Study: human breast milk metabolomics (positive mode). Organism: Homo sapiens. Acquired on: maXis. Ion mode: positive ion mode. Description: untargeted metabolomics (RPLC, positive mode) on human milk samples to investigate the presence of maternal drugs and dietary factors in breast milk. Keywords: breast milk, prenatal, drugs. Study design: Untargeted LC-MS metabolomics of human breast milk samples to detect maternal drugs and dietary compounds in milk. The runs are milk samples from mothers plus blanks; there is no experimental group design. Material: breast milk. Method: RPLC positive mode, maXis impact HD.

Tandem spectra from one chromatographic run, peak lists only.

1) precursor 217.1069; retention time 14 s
(126.975, 0.44)
(127.975, 0.17)
(134.998, 0.17)
(144.983, 0.32)
(154.969, 0.30)
(162.994, 1.00)
(163.996, 0.25)
(182.964, 0.48)
(190.989, 0.55)
(200.975, 0.21)

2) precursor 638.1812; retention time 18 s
(86.098, 0.03)
(104.107, 0.30)
(130.050, 0.04)
(148.062, 0.08)
(163.059, 0.03)
(236.992, 0.33)
(238.990, 0.03)
(296.066, 1.00)
(297.068, 0.12)
(298.068, 0.09)

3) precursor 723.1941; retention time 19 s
(381.079, 1.00)
(382.081, 0.16)
(383.078, 0.10)

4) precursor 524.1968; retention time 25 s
(119.049, 0.11)
(123.044, 0.14)
(136.076, 1.00)
(147.044, 0.21)
(165.055, 0.98)
(166.060, 0.09)
(180.052, 0.11)
(182.082, 0.82)
(183.084, 0.12)
(184.073, 0.46)

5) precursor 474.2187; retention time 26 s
(86.096, 0.49)
(87.099, 0.05)
(97.030, 0.03)
(116.033, 0.03)
(132.103, 1.00)
(133.105, 0.18)
(134.043, 0.04)
(145.049, 0.09)
(163.060, 0.08)
(184.094, 0.02)

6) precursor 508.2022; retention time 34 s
(120.081, 1.00)
(121.084, 0.09)
(127.039, 0.05)
(131.051, 0.08)
(149.059, 0.06)
(163.059, 0.04)
(166.087, 0.64)
(167.091, 0.14)
(279.041, 0.05)
(365.107, 0.08)

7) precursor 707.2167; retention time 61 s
(109.032, 0.11)
(129.107, 0.11)
(196.024, 0.10)
(284.998, 0.12)
(335.968, 0.10)
(337.982, 0.10)
(365.105, 1.00)
(366.109, 0.12)
(366.166, 0.11)
(370.447, 0.10)

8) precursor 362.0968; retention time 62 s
(85.027, 1.00)
(97.031, 0.28)
(145.050, 0.35)
(146.060, 0.27)
(170.038, 0.32)
(243.145, 0.26)
(260.109, 0.84)
(273.979, 0.29)
(347.094, 0.51)
(360.211, 0.34)

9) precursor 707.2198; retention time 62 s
(138.073, 0.10)
(195.087, 0.11)
(235.055, 0.09)
(362.111, 0.11)
(365.106, 1.00)
(365.154, 0.11)
(366.111, 0.18)
(427.917, 0.11)
(563.000, 0.10)
(601.228, 0.09)

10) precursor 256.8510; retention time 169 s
(81.068, 0.24)
(84.083, 0.15)
(102.092, 1.00)
(114.949, 0.13)
(123.117, 0.37)
(145.049, 0.71)
(149.012, 0.16)
(202.108, 0.44)
(203.116, 0.15)
(229.129, 0.14)

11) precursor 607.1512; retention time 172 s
(211.101, 0.05)
(297.194, 0.05)
(301.073, 1.00)
(302.075, 0.16)
(303.074, 0.11)
(319.083, 0.07)
(329.067, 0.11)
(412.948, 0.05)
(415.140, 0.05)
(528.752, 0.06)

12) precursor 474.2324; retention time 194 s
(99.044, 0.08)
(102.091, 0.13)
(115.040, 0.06)
(123.118, 0.09)
(154.112, 0.06)
(159.065, 0.22)
(216.124, 1.00)
(217.127, 0.13)
(242.140, 0.10)
(474.233, 0.14)

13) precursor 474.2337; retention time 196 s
(102.092, 0.08)
(115.038, 0.10)
(123.117, 0.19)
(156.078, 0.14)
(203.054, 0.51)
(216.122, 0.24)
(220.083, 0.13)
(260.113, 1.00)
(342.187, 0.09)
(474.239, 0.14)

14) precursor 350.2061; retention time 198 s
(99.043, 0.27)
(101.024, 0.27)
(102.091, 0.18)
(123.117, 0.17)
(132.966, 0.14)
(145.049, 0.66)
(159.067, 0.18)
(202.108, 1.00)
(203.111, 0.20)
(216.126, 0.27)

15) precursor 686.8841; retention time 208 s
(110.070, 0.44)
(119.083, 0.83)
(183.150, 0.28)
(195.074, 0.40)
(230.113, 1.00)
(231.113, 0.33)
(282.184, 0.28)
(334.185, 0.31)
(365.201, 0.29)
(448.233, 0.35)

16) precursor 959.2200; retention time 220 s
(183.150, 0.22)
(189.123, 0.08)
(197.126, 0.07)
(211.144, 0.39)
(212.153, 0.08)
(286.176, 1.00)
(287.180, 0.25)
(385.242, 0.09)
(858.404, 0.07)
(859.401, 0.08)

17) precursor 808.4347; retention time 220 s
(183.150, 0.48)
(195.076, 0.42)
(205.121, 0.39)
(211.145, 0.69)
(280.164, 0.61)
(282.183, 0.40)
(365.705, 0.40)
(476.238, 0.41)
(691.351, 1.00)
(729.395, 0.43)

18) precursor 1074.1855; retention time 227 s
(183.149, 0.27)
(211.145, 0.27)
(215.138, 0.07)
(286.176, 1.00)
(287.178, 0.12)
(385.247, 0.16)
(436.273, 0.06)
(775.333, 0.10)
(845.424, 0.06)
(940.452, 0.06)

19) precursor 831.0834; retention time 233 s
(183.149, 0.81)
(211.143, 0.36)
(251.107, 0.11)
(261.121, 0.12)
(286.176, 1.00)
(287.180, 0.20)
(420.185, 0.13)
(482.209, 0.15)
(528.227, 0.11)
(723.390, 0.12)

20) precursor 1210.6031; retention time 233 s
(183.148, 0.26)
(189.087, 0.16)
(189.125, 0.23)
(211.145, 0.48)
(286.177, 1.00)
(287.180, 0.30)
(515.210, 0.14)
(1009.475, 0.19)
(1058.512, 0.15)
(1067.509, 0.24)

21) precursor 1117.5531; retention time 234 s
(189.086, 0.15)
(211.145, 0.23)
(286.176, 1.00)
(287.179, 0.13)
(355.260, 0.15)
(385.246, 0.14)
(401.242, 0.13)
(774.363, 0.13)
(850.381, 0.15)
(850.892, 0.12)

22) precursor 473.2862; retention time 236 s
(96.086, 0.15)
(102.091, 1.00)
(103.097, 0.16)
(107.088, 0.14)
(123.115, 0.18)
(136.083, 0.16)
(268.958, 0.14)
(309.945, 0.12)
(342.205, 0.13)
(473.287, 0.31)

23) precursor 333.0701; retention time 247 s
(81.073, 0.15)
(94.973, 0.18)
(107.090, 0.14)
(108.045, 0.28)
(115.039, 0.20)
(124.114, 0.21)
(177.051, 0.24)
(193.034, 0.14)
(289.119, 0.13)
(333.068, 1.00)

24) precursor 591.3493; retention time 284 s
(91.056, 0.03)
(105.070, 0.03)
(117.069, 0.06)
(191.086, 0.05)
(233.133, 0.23)
(234.137, 0.07)
(246.980, 0.03)
(278.191, 1.00)
(279.194, 0.22)
(280.198, 0.03)

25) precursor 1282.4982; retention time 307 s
(101.069, 0.28)
(136.075, 0.42)
(183.148, 0.43)
(211.145, 0.69)
(217.138, 0.31)
(226.117, 1.00)
(327.164, 0.33)
(367.229, 0.29)
(1144.662, 0.30)
(1280.184, 0.30)

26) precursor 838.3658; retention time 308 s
(110.071, 0.38)
(120.083, 0.35)
(183.151, 0.44)
(198.127, 0.29)
(211.145, 0.53)
(226.118, 1.00)
(282.181, 0.37)
(294.178, 0.31)
(325.187, 0.33)
(436.258, 0.29)

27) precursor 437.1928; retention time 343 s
(123.001, 0.11)
(149.014, 0.20)
(225.060, 0.11)
(246.959, 0.11)
(263.974, 0.12)
(311.887, 0.12)
(316.036, 0.13)
(335.170, 0.11)
(400.031, 0.10)
(437.195, 1.00)

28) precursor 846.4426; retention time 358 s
(119.086, 1.00)
(120.092, 0.13)
(129.054, 0.10)
(135.081, 0.69)
(147.066, 0.15)
(281.141, 0.18)
(282.137, 0.12)
(415.209, 0.61)
(416.211, 0.18)
(437.193, 0.80)

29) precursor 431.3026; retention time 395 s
(112.028, 0.80)
(131.002, 0.58)
(149.012, 0.61)
(203.112, 0.73)
(223.049, 1.00)
(257.141, 0.40)
(275.152, 0.95)
(294.194, 0.46)
(331.177, 0.80)
(349.191, 0.31)

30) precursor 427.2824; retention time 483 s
(87.046, 0.14)
(172.095, 0.11)
(223.094, 0.10)
(273.095, 0.10)
(273.230, 0.10)
(345.172, 0.10)
(351.833, 0.10)
(365.109, 0.10)
(409.103, 0.10)
(427.283, 1.00)

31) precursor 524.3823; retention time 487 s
(208.999, 0.30)
(233.031, 0.24)
(239.239, 0.54)
(241.021, 0.26)
(313.273, 0.90)
(314.277, 0.33)
(402.213, 0.26)
(403.217, 0.42)
(405.216, 1.00)
(423.223, 0.28)

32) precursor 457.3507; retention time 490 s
(105.069, 0.10)
(121.065, 0.14)
(166.985, 0.15)
(172.091, 0.15)
(219.080, 0.11)
(221.154, 0.11)
(245.032, 0.13)
(254.101, 0.10)
(454.466, 0.12)
(457.350, 1.00)

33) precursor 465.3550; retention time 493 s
(151.099, 0.11)
(171.141, 0.27)
(172.097, 0.16)
(172.141, 0.10)
(185.112, 0.09)
(192.878, 0.09)
(199.064, 0.11)
(239.151, 0.11)
(353.954, 0.10)
(465.355, 1.00)

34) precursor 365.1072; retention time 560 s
(90.979, 0.15)
(140.068, 0.10)
(184.890, 0.25)
(185.887, 0.16)
(233.109, 0.11)
(244.854, 0.09)
(273.257, 0.10)
(284.094, 0.10)
(292.141, 0.11)
(365.106, 1.00)

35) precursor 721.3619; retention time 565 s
(85.101, 0.10)
(113.135, 0.10)
(120.089, 0.09)
(120.989, 0.09)
(148.983, 0.12)
(221.193, 0.09)
(240.942, 0.10)
(275.979, 0.09)
(365.121, 0.09)
(721.361, 1.00)

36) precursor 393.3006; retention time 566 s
(97.103, 0.08)
(101.074, 0.07)
(149.026, 1.00)
(150.029, 0.15)
(158.080, 0.07)
(179.086, 0.06)
(184.891, 0.12)
(217.054, 0.06)
(346.176, 0.06)
(393.297, 0.07)

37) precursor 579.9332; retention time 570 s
(90.980, 0.55)
(115.114, 0.66)
(157.052, 0.45)
(184.890, 0.81)
(185.894, 0.47)
(206.899, 0.46)
(226.955, 1.00)
(284.817, 0.74)
(311.217, 0.74)
(389.248, 0.48)

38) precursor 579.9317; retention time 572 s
(87.046, 0.56)
(107.974, 0.62)
(157.129, 0.66)
(173.152, 0.62)
(184.890, 1.00)
(226.954, 0.74)
(254.102, 0.56)
(310.923, 0.56)
(371.248, 0.91)
(403.355, 0.59)

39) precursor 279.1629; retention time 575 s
(101.064, 0.18)
(117.072, 0.18)
(124.148, 0.17)
(126.098, 0.19)
(149.027, 1.00)
(155.090, 0.26)
(170.103, 0.28)
(178.076, 0.16)
(191.091, 0.21)
(233.140, 0.23)

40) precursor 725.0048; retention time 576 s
(87.046, 1.00)
(145.103, 0.47)
(162.998, 0.45)
(200.122, 0.40)
(201.126, 0.42)
(203.130, 0.72)
(329.238, 0.48)
(359.203, 0.46)
(417.259, 0.53)
(707.455, 0.38)

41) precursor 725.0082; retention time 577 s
(87.046, 1.00)
(88.049, 0.43)
(175.135, 0.42)
(203.132, 0.37)
(233.180, 0.62)
(261.176, 0.37)
(285.824, 0.34)
(359.214, 0.35)
(417.265, 0.37)
(704.988, 0.41)

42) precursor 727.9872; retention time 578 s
(87.049, 0.21)
(200.127, 0.14)
(209.963, 0.14)
(258.163, 0.21)
(359.212, 0.15)
(365.113, 0.16)
(417.260, 0.14)
(649.417, 0.19)
(704.484, 0.17)
(727.990, 1.00)

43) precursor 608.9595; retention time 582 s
(87.049, 0.43)
(108.091, 0.42)
(115.122, 0.44)
(173.159, 0.40)
(175.158, 0.40)
(184.893, 1.00)
(215.145, 0.49)
(269.873, 0.43)
(284.820, 0.47)
(365.136, 0.43)

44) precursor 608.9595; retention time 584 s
(115.114, 1.00)
(158.082, 0.39)
(173.158, 0.99)
(175.166, 0.44)
(191.183, 0.40)
(247.247, 0.39)
(255.175, 0.43)
(282.815, 0.40)
(485.351, 0.51)
(606.406, 0.40)

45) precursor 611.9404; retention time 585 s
(124.087, 0.42)
(148.013, 0.39)
(170.968, 0.32)
(173.112, 0.36)
(232.211, 0.38)
(241.236, 0.34)
(273.177, 0.37)
(309.323, 0.36)
(365.122, 0.35)
(611.945, 1.00)

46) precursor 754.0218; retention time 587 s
(87.046, 1.00)
(203.127, 0.28)
(229.144, 0.26)
(261.171, 0.30)
(319.214, 0.29)
(341.204, 0.38)
(417.248, 0.45)
(475.293, 0.26)
(591.382, 0.32)
(734.007, 0.38)

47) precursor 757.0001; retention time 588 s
(184.077, 0.35)
(200.125, 0.27)
(203.131, 0.35)
(341.198, 0.21)
(365.106, 0.15)
(533.325, 0.16)
(649.423, 0.24)
(733.994, 0.19)
(755.462, 0.21)
(757.005, 1.00)

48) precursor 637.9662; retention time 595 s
(116.114, 0.57)
(117.094, 0.62)
(122.097, 0.49)
(140.070, 0.53)
(173.155, 1.00)
(186.122, 0.59)
(189.052, 0.50)
(214.165, 0.64)
(485.344, 0.51)
(604.417, 0.60)

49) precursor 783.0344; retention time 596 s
(87.044, 1.00)
(117.090, 0.83)
(200.123, 0.87)
(203.131, 0.95)
(233.174, 0.92)
(258.162, 0.72)
(341.181, 0.79)
(533.312, 0.67)
(762.511, 0.99)
(780.515, 0.55)

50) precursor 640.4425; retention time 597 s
(90.977, 0.12)
(107.941, 0.07)
(115.112, 0.12)
(123.043, 0.07)
(157.122, 0.08)
(173.153, 0.16)
(177.115, 0.07)
(447.286, 0.09)
(633.103, 0.07)
(640.440, 1.00)

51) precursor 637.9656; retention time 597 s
(87.043, 0.60)
(116.116, 0.54)
(117.090, 0.62)
(173.154, 1.00)
(174.158, 0.47)
(217.083, 0.49)
(239.154, 0.48)
(287.157, 0.52)
(365.107, 0.47)
(396.980, 0.52)

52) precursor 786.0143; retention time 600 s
(87.045, 0.53)
(107.970, 0.20)
(115.075, 0.21)
(182.103, 0.19)
(226.951, 0.20)
(284.810, 0.26)
(452.878, 0.20)
(533.333, 0.20)
(764.018, 0.23)
(786.017, 1.00)

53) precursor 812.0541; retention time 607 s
(87.045, 1.00)
(115.076, 0.43)
(145.087, 0.29)
(200.122, 0.80)
(233.179, 0.43)
(261.169, 0.55)
(279.176, 0.42)
(319.210, 0.31)
(417.250, 0.32)
(535.337, 0.38)

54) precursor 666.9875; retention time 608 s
(90.077, 0.75)
(115.075, 0.73)
(117.091, 1.00)
(152.068, 0.74)
(173.181, 0.74)
(175.133, 0.81)
(214.153, 0.75)
(284.814, 0.91)
(325.144, 0.82)
(449.816, 0.79)

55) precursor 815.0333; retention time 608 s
(87.044, 0.26)
(88.047, 0.28)
(203.123, 0.27)
(226.951, 0.18)
(233.181, 0.14)
(359.174, 0.15)
(417.246, 0.27)
(475.288, 0.29)
(579.366, 0.14)
(815.030, 1.00)

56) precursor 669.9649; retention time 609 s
(158.963, 0.10)
(180.113, 0.11)
(237.028, 0.11)
(261.175, 0.11)
(283.263, 0.11)
(485.453, 0.12)
(640.904, 0.11)
(668.400, 0.10)
(668.444, 0.11)
(669.966, 1.00)

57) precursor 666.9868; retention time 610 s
(87.044, 0.56)
(116.110, 0.55)
(131.077, 0.57)
(158.964, 0.78)
(173.157, 0.60)
(226.946, 1.00)
(369.262, 0.67)
(473.281, 0.62)
(511.333, 0.58)
(664.877, 0.61)

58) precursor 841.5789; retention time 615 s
(87.046, 1.00)
(117.091, 0.77)
(145.088, 0.47)
(175.135, 0.50)
(200.121, 0.30)
(203.127, 0.81)
(229.142, 0.53)
(233.179, 0.46)
(261.171, 0.60)
(341.201, 0.40)

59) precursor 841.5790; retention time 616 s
(87.046, 1.00)
(115.077, 0.30)
(117.097, 0.24)
(145.085, 0.36)
(175.135, 0.29)
(200.122, 0.54)
(203.127, 0.83)
(252.962, 0.25)
(515.321, 0.38)
(573.357, 0.26)

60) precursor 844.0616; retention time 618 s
(87.045, 0.46)
(200.119, 0.15)
(203.127, 0.20)
(229.140, 0.13)
(258.165, 0.11)
(261.169, 0.09)
(316.200, 0.08)
(417.248, 0.16)
(821.033, 0.08)
(844.057, 1.00)

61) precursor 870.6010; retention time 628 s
(87.046, 0.73)
(88.050, 0.39)
(175.132, 0.38)
(200.122, 0.61)
(203.128, 0.56)
(229.141, 1.00)
(341.195, 0.45)
(417.242, 0.50)
(591.365, 0.33)
(649.412, 0.44)

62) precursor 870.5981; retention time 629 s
(87.043, 1.00)
(117.091, 0.42)
(145.084, 0.40)
(157.121, 0.52)
(200.122, 0.76)
(203.131, 0.71)
(233.174, 0.35)
(417.242, 0.44)
(475.288, 0.46)
(650.431, 0.37)

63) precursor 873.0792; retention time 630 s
(87.045, 0.46)
(200.119, 0.20)
(203.128, 0.16)
(229.138, 0.14)
(262.172, 0.18)
(341.196, 0.17)
(418.240, 0.17)
(592.381, 0.16)
(849.580, 0.28)
(873.078, 1.00)

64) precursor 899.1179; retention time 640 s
(87.046, 0.84)
(99.083, 0.47)
(117.092, 0.48)
(175.134, 0.44)
(189.139, 0.39)
(200.118, 0.50)
(203.133, 0.49)
(417.248, 1.00)
(417.285, 0.38)
(475.288, 0.51)

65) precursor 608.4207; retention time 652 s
(98.943, 0.06)
(219.095, 0.06)
(223.097, 0.06)
(239.102, 0.06)
(282.892, 0.06)
(315.987, 0.06)
(409.775, 0.06)
(442.336, 0.06)
(455.543, 0.06)
(608.421, 1.00)

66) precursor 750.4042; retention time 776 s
(205.108, 0.04)
(371.262, 0.04)
(653.305, 0.04)
(693.345, 0.06)
(709.379, 1.00)
(710.382, 0.59)
(711.379, 0.65)
(712.380, 0.17)
(747.483, 0.04)
(747.550, 0.04)

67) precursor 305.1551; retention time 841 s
(91.051, 0.06)
(93.055, 0.06)
(117.072, 0.06)
(118.973, 0.05)
(143.018, 0.05)
(244.145, 0.05)
(248.237, 0.05)
(288.190, 0.06)
(303.184, 0.07)
(305.154, 1.00)

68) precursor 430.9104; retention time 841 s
(104.997, 0.06)
(107.965, 0.22)
(158.963, 0.08)
(177.011, 0.07)
(189.017, 0.07)
(226.948, 0.07)
(267.045, 0.07)
(365.103, 1.00)
(366.107, 0.16)
(367.111, 0.06)

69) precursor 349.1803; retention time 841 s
(86.062, 0.08)
(126.097, 0.08)
(182.099, 0.10)
(195.101, 0.08)
(210.005, 0.08)
(229.018, 0.10)
(268.057, 0.39)
(270.053, 0.09)
(347.190, 0.15)
(349.181, 1.00)
